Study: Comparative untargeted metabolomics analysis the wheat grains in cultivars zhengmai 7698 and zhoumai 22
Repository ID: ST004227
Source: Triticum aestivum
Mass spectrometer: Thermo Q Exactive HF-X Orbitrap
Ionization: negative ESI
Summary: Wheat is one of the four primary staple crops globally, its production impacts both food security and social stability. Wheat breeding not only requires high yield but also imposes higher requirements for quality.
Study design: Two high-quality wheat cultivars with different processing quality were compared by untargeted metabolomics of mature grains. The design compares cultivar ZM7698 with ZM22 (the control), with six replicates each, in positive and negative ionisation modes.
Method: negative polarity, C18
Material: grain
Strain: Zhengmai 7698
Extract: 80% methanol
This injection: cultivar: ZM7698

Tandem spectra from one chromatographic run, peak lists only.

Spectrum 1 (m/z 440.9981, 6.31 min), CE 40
#1 373.259 | 100
#2 316.989 | 82
#3 266.991 | 62
#4 421.007 | 59
#5 305.071 | 56
#6 336.989 | 50
#7 401.001 | 50
#8 380.995 | 48
#9 174.955 | 41
#10 300.997 | 37
#11 304.920 | 36
#12 340.995 | 32
#13 361.001 | 32
#14 214.255 | 31
#15 352.993 | 30
#16 373.065 | 30
#17 264.993 | 25
#18 314.994 | 24
#19 146.962 | 23
#20 312.995 | 22
#21 169.089 | 22
#22 116.996 | 21
#23 228.991 | 20
#24 292.987 | 17
#25 320.998 | 16
#26 356.995 | 16
#27 302.988 | 16
#28 112.985 | 14

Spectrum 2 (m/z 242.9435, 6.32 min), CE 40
#1 174.955 | 100
#2 146.960 | 75
#3 225.149 | 28
#4 181.159 | 20
#5 175.112 | 20
#6 202.992 | 17
#7 222.999 | 17
#8 118.965 | 17
#9 194.987 | 11
#10 92.995 | 8
#11 222.981 | 7
#12 226.153 | 7
#13 166.992 | 5
#14 128.995 | 4
#15 182.162 | 4
#16 224.165 | 4
#17 203.012 | 4
#18 156.990 | 4
#19 191.107 | 4
#20 116.995 | 3
#21 214.993 | 3
#22 164.084 | 3
#23 160.976 | 3
#24 183.006 | 3

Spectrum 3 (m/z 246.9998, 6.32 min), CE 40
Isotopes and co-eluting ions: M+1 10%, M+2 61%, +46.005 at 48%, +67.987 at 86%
#1 247.001 | 100
#2 226.993 | 47
#3 178.992 | 41
#4 206.987 | 34
#5 198.998 | 24
#6 140.995 | 14
#7 130.992 | 11
#8 214.961 | 8
#9 176.996 | 5
#10 207.006 | 5
#11 174.998 | 4
#12 180.990 | 3
#13 179.071 | 3
#14 128.996 | 3
#15 110.975 | 3
#16 154.994 | 3
#17 156.992 | 3
#18 187.002 | 2
#19 108.991 | 2
#20 178.952 | 2
#21 132.991 | 2
#22 161.003 | 2
#23 159.007 | 2
#24 218.989 | 2
#25 197.005 | 2
#26 190.994 | 2
#27 68.995 | 2
#28 150.954 | 2

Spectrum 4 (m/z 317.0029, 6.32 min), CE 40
#1 112.985 | 100
#2 276.989 | 11
#3 180.973 | 11
#4 296.989 | 11
#5 256.982 | 10
#6 228.989 | 8
#7 249.111 | 7
#8 266.986 | 6
#9 268.982 | 3
#10 248.960 | 3

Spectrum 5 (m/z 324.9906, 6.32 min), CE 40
#1 324.994 | 100
#2 264.988 | 80
#3 304.986 | 79
#4 284.999 | 43
#5 256.982 | 23
#6 215.137 | 21
#7 216.990 | 20
#8 228.989 | 18
#9 307.191 | 18
#10 244.980 | 16
#11 276.987 | 16
#12 178.992 | 14
#13 197.118 | 13
#14 214.993 | 12
#15 289.181 | 10
#16 237.150 | 10
#17 59.013 | 10
#18 190.992 | 10
#19 92.995 | 9
#20 209.119 | 8
#21 224.996 | 8
#22 218.987 | 8
#23 171.102 | 8
#24 68.994 | 8
#25 238.993 | 7
#26 236.997 | 7
#27 194.988 | 7
#28 201.113 | 7

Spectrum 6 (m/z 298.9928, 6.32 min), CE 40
#1 298.997 | 100
#2 278.991 | 98
#3 238.993 | 39
#4 259.001 | 32
#5 282.995 | 30
#6 116.995 | 23
#7 232.984 | 19
#8 218.987 | 18
#9 190.992 | 16
#10 150.988 | 14
#11 204.989 | 12
#12 250.997 | 11
#13 211.001 | 10
#14 202.993 | 10
#15 266.964 | 9
#16 182.989 | 9
#17 92.995 | 9
#18 228.991 | 8
#19 231.011 | 8
#20 230.989 | 7
#21 248.996 | 7
#22 166.992 | 7
#23 154.992 | 6
#24 223.001 | 6
#25 214.996 | 6
#26 216.140 | 5
#27 164.997 | 4
#28 271.004 | 4

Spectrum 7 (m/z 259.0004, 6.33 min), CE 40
#1 238.993 | 100
#2 192.989 | 92
#3 190.992 | 65
#4 218.987 | 60
#5 230.985 | 58
#6 154.992 | 23
#7 211.001 | 21
#8 142.992 | 18
#9 174.999 | 16
#10 146.938 | 16
#11 102.948 | 15
#12 92.995 | 14
#13 140.995 | 13
#14 219.008 | 13
#15 199.002 | 12
#16 190.928 | 11
#17 152.995 | 10
#18 195.007 | 10
#19 68.995 | 9
#20 182.989 | 6
#21 188.999 | 5
#22 171.007 | 5
#23 211.019 | 5
#24 198.983 | 5
#25 178.995 | 5
#26 132.991 | 5
#27 170.989 | 4
#28 210.981 | 4

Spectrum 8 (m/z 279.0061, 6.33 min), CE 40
#1 238.993 | 100
#2 259.001 | 83
#3 218.987 | 53
#4 190.992 | 50
#5 210.999 | 34
#6 231.008 | 27
#7 116.995 | 16
#8 192.989 | 13
#9 92.995 | 12
#10 140.995 | 11
#11 202.993 | 10
#12 228.989 | 10
#13 230.987 | 8
#14 250.997 | 7
#15 221.120 | 6
#16 211.136 | 6
#17 152.997 | 6
#18 142.993 | 6
#19 166.993 | 5
#20 211.019 | 5
#21 130.992 | 5
#22 214.995 | 5
#23 96.960 | 4
#24 182.989 | 4
#25 199.002 | 4
#26 188.997 | 4
#27 261.153 | 4
#28 223.000 | 4

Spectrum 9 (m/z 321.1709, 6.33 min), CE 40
#1 300.996 | 100
#2 321.170 | 96
#3 151.075 | 74
#4 252.993 | 73
#5 240.993 | 49
#6 254.986 | 49
#7 280.989 | 45
#8 260.999 | 40
#9 125.096 | 37
#10 95.049 | 33
#11 216.988 | 33
#12 281.014 | 28
#13 204.992 | 28
#14 265.145 | 27
#15 215.932 | 26
#16 92.994 | 25
#17 272.995 | 24
#18 212.999 | 18
#19 236.994 | 16
#20 233.007 | 16
#21 232.987 | 16
#22 214.992 | 15
#23 303.160 | 15
#24 116.995 | 15
#25 166.992 | 15
#26 185.117 | 13
#27 194.990 | 12
#28 164.998 | 12

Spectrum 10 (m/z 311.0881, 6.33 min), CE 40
#1 243.100 | 100
#2 174.955 | 40
#3 146.960 | 20
#4 311.086 | 19
#5 290.982 | 16
#6 250.993 | 8
#7 271.003 | 7
#8 175.112 | 6
#9 261.111 | 6
#10 202.992 | 5
#11 223.000 | 5
#12 240.989 | 4
#13 230.987 | 4
#14 242.944 | 3
#15 118.965 | 3

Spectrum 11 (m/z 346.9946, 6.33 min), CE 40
#1 306.987 | 100
#2 326.994 | 78
#3 240.989 | 54
#4 278.990 | 45
#5 238.993 | 27
#6 286.999 | 23
#7 266.992 | 22
#8 259.000 | 21
#9 190.994 | 19
#10 112.984 | 18
#11 218.986 | 16
#12 68.995 | 14
#13 116.996 | 13
#14 130.993 | 13
#15 298.999 | 12
#16 202.994 | 12
#17 276.994 | 11
#18 226.995 | 10
#19 247.003 | 10
#20 228.992 | 9
#21 223.001 | 8
#22 211.000 | 8
#23 178.993 | 7
#24 92.995 | 7
#25 300.979 | 7
#26 214.994 | 7
#27 140.996 | 6
#28 128.996 | 6

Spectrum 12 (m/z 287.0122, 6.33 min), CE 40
#1 266.990 | 100
#2 247.000 | 32
#3 226.992 | 32
#4 216.989 | 25
#5 178.992 | 18
#6 206.987 | 13
#7 218.987 | 11
#8 238.992 | 11
#9 198.999 | 8
#10 190.992 | 8
#11 116.995 | 8
#12 140.995 | 7
#13 220.983 | 6
#14 197.003 | 6
#15 154.992 | 6
#16 192.988 | 5
#17 266.939 | 4
#18 170.989 | 3
#19 176.997 | 3
#20 207.008 | 3

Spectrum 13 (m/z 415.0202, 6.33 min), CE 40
#1 214.193 | 100
#2 314.993 | 83
#3 354.997 | 83
#4 375.000 | 82
#5 395.005 | 80
#6 334.995 | 55
#7 240.989 | 50
#8 271.000 | 43
#9 202.992 | 42
#10 326.993 | 36
#11 250.994 | 36
#12 306.989 | 31
#13 328.990 | 29
#14 268.988 | 29
#15 238.996 | 28
#16 301.004 | 28
#17 223.002 | 25
#18 288.996 | 24
#19 214.167 | 23
#20 291.016 | 23
#21 259.003 | 21
#22 190.995 | 19
#23 290.988 | 19
#24 295.001 | 17
#25 264.993 | 17
#26 266.990 | 17
#27 92.996 | 16
#28 286.996 | 16

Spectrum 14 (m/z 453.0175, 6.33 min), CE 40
#1 112.984 | 100
#2 248.960 | 42
#3 180.972 | 19
#4 215.879 | 8
#5 392.995 | 8
#6 413.002 | 7
#7 433.003 | 7
#8 215.852 | 6
#9 352.992 | 6
#10 288.995 | 5
#11 249.114 | 5
#12 324.995 | 5
#13 373.000 | 4
#14 328.990 | 4
#15 240.992 | 4
#16 317.102 | 4
#17 316.951 | 4
#18 300.986 | 3
#19 304.988 | 3

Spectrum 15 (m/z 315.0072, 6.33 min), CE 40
#1 266.991 | 100
#2 112.984 | 90
#3 294.987 | 89
#4 68.995 | 66
#5 228.989 | 63
#6 274.999 | 59
#7 226.992 | 47
#8 178.992 | 40
#9 247.000 | 37
#10 216.989 | 30
#11 254.991 | 25
#12 244.984 | 23
#13 295.017 | 22
#14 206.990 | 19
#15 235.003 | 16
#16 255.014 | 14
#17 199.001 | 14
#18 110.976 | 14
#19 190.995 | 13
#20 116.996 | 13
#21 140.997 | 12
#22 264.994 | 12
#23 215.875 | 10
#24 211.001 | 10
#25 231.008 | 10
#26 178.951 | 10
#27 207.008 | 9
#28 218.990 | 9

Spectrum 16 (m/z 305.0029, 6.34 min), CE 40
#1 264.988 | 100
#2 216.989 | 57
#3 284.996 | 52
#4 244.987 | 48
#5 174.955 | 43
#6 178.992 | 36
#7 146.960 | 30
#8 135.081 | 29
#9 249.149 | 19
#10 256.988 | 15
#11 214.992 | 13
#12 215.073 | 12
#13 224.996 | 11
#14 228.988 | 9
#15 197.002 | 8
#16 277.076 | 8
#17 118.965 | 8
#18 128.995 | 8
#19 160.976 | 8
#20 236.998 | 7
#21 198.999 | 7
#22 190.993 | 7
#23 194.989 | 7
#24 125.097 | 6
#25 68.995 | 6
#26 154.993 | 6
#27 92.995 | 6
#28 215.100 | 6

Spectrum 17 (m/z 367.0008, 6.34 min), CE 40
#1 367.000 | 100
#2 326.995 | 66
#3 347.001 | 63
#4 306.988 | 58
#5 240.989 | 39
#6 278.991 | 28
#7 286.999 | 20
#8 238.992 | 18
#9 202.993 | 16
#10 259.001 | 14
#11 266.992 | 14
#12 222.998 | 14
#13 298.998 | 13
#14 318.989 | 12
#15 243.009 | 11
#16 190.994 | 10
#17 290.992 | 10
#18 352.068 | 9
#19 299.029 | 9
#20 276.995 | 9
#21 308.074 | 9
#22 261.000 | 9
#23 263.014 | 9
#24 301.004 | 9
#25 116.996 | 8
#26 216.992 | 8
#27 178.994 | 8
#28 338.992 | 8

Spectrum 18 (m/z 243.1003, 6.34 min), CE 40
#1 243.100 | 100
#2 174.956 | 35
#3 146.960 | 24
#4 175.112 | 12
#5 202.992 | 6
#6 223.001 | 5
#7 118.965 | 4
#8 194.987 | 3
#9 222.980 | 2
#10 164.083 | 2
#11 215.224 | 2
#12 128.995 | 2
#13 191.107 | 2
#14 226.153 | 2
#15 166.992 | 2
#16 92.995 | 2
#17 190.100 | 2
#18 176.120 | 2
#19 203.012 | 1
#20 116.995 | 1
#21 214.992 | 1

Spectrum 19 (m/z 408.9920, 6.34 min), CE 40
#1 389.000 | 100
#2 304.981 | 94
#3 300.993 | 70
#4 368.988 | 70
#5 328.993 | 68
#6 349.001 | 65
#7 302.991 | 48
#8 252.987 | 46
#9 280.989 | 39
#10 324.989 | 38
#11 288.989 | 38
#12 320.999 | 35
#13 308.997 | 34
#14 340.993 | 30
#15 264.991 | 24
#16 290.989 | 20
#17 322.995 | 19
#18 236.998 | 18
#19 232.985 | 18
#20 216.991 | 18
#21 116.995 | 17
#22 214.994 | 16
#23 72.992 | 14
#24 223.001 | 14
#25 235.002 | 14
#26 178.995 | 14
#27 245.004 | 13
#28 128.997 | 13

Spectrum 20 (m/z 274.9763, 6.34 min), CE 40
#1 274.980 | 100
#2 92.995 | 82
#3 158.987 | 80
#4 254.990 | 68
#5 130.992 | 53
#6 214.995 | 30
#7 235.003 | 29
#8 206.987 | 27
#9 226.993 | 26
#10 178.992 | 19
#11 140.995 | 17
#12 174.982 | 16
#13 68.995 | 14
#14 255.019 | 12
#15 208.984 | 11
#16 215.014 | 8
#17 234.982 | 7
#18 108.990 | 6
#19 247.002 | 6
#20 199.000 | 5
#21 211.001 | 5
#22 166.994 | 5
#23 190.995 | 5
#24 164.997 | 5
#25 194.989 | 4
#26 187.001 | 4
#27 231.142 | 4
#28 207.008 | 4

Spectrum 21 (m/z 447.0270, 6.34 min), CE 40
#1 174.956 | 100
#2 243.100 | 91
#3 311.088 | 53
#4 146.960 | 47
#5 242.944 | 45
#6 379.077 | 19
#7 426.998 | 15
#8 366.994 | 13
#9 407.004 | 13
#10 283.001 | 12
#11 387.000 | 11
#12 262.998 | 9
#13 326.993 | 9
#14 323.017 | 9
#15 301.001 | 8
#16 338.995 | 8
#17 346.994 | 8
#18 303.013 | 7
#19 235.003 | 7
#20 298.996 | 6
#21 310.934 | 6
#22 261.115 | 6
#23 290.989 | 6
#24 358.995 | 6
#25 252.991 | 6
#26 357.269 | 5
#27 240.991 | 5
#28 118.966 | 5

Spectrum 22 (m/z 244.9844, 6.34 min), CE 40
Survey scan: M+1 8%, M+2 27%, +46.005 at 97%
#1 244.987 | 100
#2 178.992 | 55
#3 216.989 | 48
#4 224.999 | 31
#5 204.992 | 28
#6 205.010 | 17
#7 176.996 | 14
#8 128.995 | 14
#9 225.022 | 14
#10 185.004 | 13
#11 197.002 | 10
#12 156.990 | 7
#13 194.987 | 6
#14 180.991 | 6
#15 164.997 | 5
#16 166.994 | 5
#17 116.996 | 4
#18 184.986 | 4
#19 161.003 | 3
#20 154.994 | 3
#21 199.172 | 3
#22 140.996 | 3
#23 149.002 | 2
#24 181.008 | 2
#25 132.991 | 2
#26 108.990 | 2
#27 177.014 | 2
#28 92.995 | 2

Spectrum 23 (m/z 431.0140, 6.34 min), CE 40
#1 431.008 | 100
#2 391.001 | 43
#3 411.004 | 39
#4 370.988 | 37
#5 350.999 | 31
#6 302.992 | 26
#7 300.992 | 20
#8 247.002 | 20
#9 158.980 | 18
#10 342.987 | 16
#11 322.997 | 15
#12 226.996 | 15
#13 330.986 | 14
#14 264.994 | 14
#15 326.993 | 13
#16 240.992 | 13
#17 314.990 | 13
#18 68.995 | 12
#19 92.995 | 11
#20 310.996 | 11
#21 238.996 | 11
#22 274.996 | 11
#23 278.988 | 11
#24 204.992 | 10
#25 228.991 | 10
#26 267.010 | 10
#27 190.994 | 10
#28 256.986 | 10

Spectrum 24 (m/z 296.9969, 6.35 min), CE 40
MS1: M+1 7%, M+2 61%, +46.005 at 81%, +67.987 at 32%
#1 296.997 | 100
#2 256.988 | 57
#3 276.989 | 49
#4 228.989 | 42
#5 248.997 | 21
#6 180.989 | 14
#7 190.992 | 13
#8 230.986 | 8
#9 140.995 | 7
#10 116.995 | 7
#11 237.001 | 7
#12 209.003 | 6
#13 216.028 | 5
#14 188.997 | 5
#15 178.993 | 5
#16 226.993 | 4
#17 216.055 | 4
#18 68.995 | 4
#19 132.991 | 3
#20 268.989 | 3
#21 149.011 | 3
#22 279.237 | 3
#23 240.993 | 3
#24 161.004 | 3
#25 211.001 | 3
#26 130.993 | 3
#27 264.989 | 3
#28 206.989 | 2

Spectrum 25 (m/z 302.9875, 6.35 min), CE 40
#1 282.986 | 100
#2 216.989 | 80
#3 262.993 | 47
#4 254.990 | 32
#5 214.992 | 31
#6 214.934 | 28
#7 283.016 | 26
#8 235.000 | 23
#9 242.990 | 23
#10 166.992 | 22
#11 116.995 | 17
#12 92.995 | 14
#13 154.991 | 11
#14 178.992 | 11
#15 223.001 | 10
#16 176.997 | 8
#17 252.994 | 7
#18 194.989 | 7
#19 108.991 | 6
#20 243.103 | 6
#21 202.995 | 6
#22 187.001 | 6
#23 199.000 | 6
#24 236.998 | 6
#25 164.997 | 6
#26 146.988 | 5
#27 206.989 | 5
#28 226.996 | 5

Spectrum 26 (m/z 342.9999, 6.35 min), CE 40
#1 302.992 | 100
#2 342.995 | 97
#3 322.991 | 91
#4 283.005 | 42
#5 262.992 | 36
#6 235.000 | 26
#7 216.989 | 25
#8 214.995 | 24
#9 256.984 | 20
#10 228.989 | 17
#11 242.986 | 16
#12 266.985 | 15
#13 252.993 | 15
#14 274.998 | 13
#15 226.992 | 13
#16 68.995 | 12
#17 112.986 | 11
#18 140.997 | 11
#19 201.115 | 10
#20 178.994 | 10
#21 255.011 | 9
#22 254.989 | 9
#23 300.985 | 9
#24 116.996 | 9
#25 192.991 | 9
#26 92.995 | 9
#27 142.993 | 9
#28 209.120 | 8

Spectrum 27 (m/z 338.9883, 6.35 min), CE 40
#1 278.991 | 100
#2 298.992 | 97
#3 318.992 | 54
#4 290.991 | 53
#5 250.992 | 37
#6 214.886 | 36
#7 259.001 | 26
#8 202.992 | 24
#9 92.995 | 24
#10 254.985 | 24
#11 238.992 | 23
#12 116.995 | 21
#13 230.990 | 20
#14 204.989 | 19
#15 222.999 | 18
#16 324.063 | 18
#17 232.987 | 18
#18 240.988 | 15
#19 271.001 | 15
#20 252.988 | 15
#21 154.992 | 14
#22 248.998 | 14
#23 182.988 | 13
#24 228.992 | 11
#25 279.018 | 9
#26 214.995 | 9
#27 190.994 | 9
#28 271.195 | 8

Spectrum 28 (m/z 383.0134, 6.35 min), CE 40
#1 363.002 | 100
#2 302.992 | 96
#3 322.991 | 92
#4 342.995 | 78
#5 216.230 | 49
#6 314.986 | 39
#7 266.991 | 37
#8 228.989 | 35
#9 256.983 | 34
#10 274.998 | 28
#11 283.000 | 27
#12 110.975 | 26
#13 259.000 | 26
#14 190.993 | 24
#15 276.994 | 22
#16 226.996 | 21
#17 238.997 | 21
#18 278.990 | 20
#19 247.002 | 19
#20 252.993 | 18
#21 92.996 | 17
#22 300.988 | 16
#23 116.996 | 15
#24 178.994 | 15
#25 262.996 | 15
#26 218.990 | 15
#27 294.984 | 15
#28 264.995 | 14

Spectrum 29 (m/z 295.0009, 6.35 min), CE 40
#1 274.999 | 100
#2 254.990 | 89
#3 266.986 | 87
#4 226.992 | 82
#5 178.992 | 76
#6 228.989 | 75
#7 235.003 | 73
#8 158.978 | 67
#9 255.015 | 67
#10 230.986 | 66
#11 206.990 | 63
#12 214.992 | 51
#13 246.999 | 42
#14 130.983 | 37
#15 216.990 | 36
#16 140.995 | 32
#17 275.019 | 32
#18 244.987 | 23
#19 190.994 | 21
#20 92.995 | 20
#21 234.981 | 18
#22 211.001 | 17
#23 207.008 | 15
#24 279.981 | 14
#25 114.989 | 14
#26 116.996 | 14
#27 226.969 | 14
#28 199.000 | 13

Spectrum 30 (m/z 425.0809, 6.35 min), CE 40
#1 357.265 | 100
#2 243.101 | 45
#3 313.275 | 39
#4 364.981 | 30
#5 404.995 | 27
#6 311.088 | 26
#7 112.984 | 22
#8 384.988 | 22
#9 289.106 | 22
#10 213.185 | 21
#11 221.118 | 21
#12 85.065 | 19
#13 57.033 | 18
#14 324.987 | 15
#15 197.155 | 15
#16 276.987 | 13
#17 344.996 | 11
#18 379.248 | 11
#19 288.991 | 9
#20 240.991 | 8
#21 336.995 | 8
#22 155.144 | 8
#23 379.075 | 7
#24 225.187 | 7
#25 185.155 | 6
#26 318.983 | 6
#27 297.244 | 6
#28 290.987 | 6
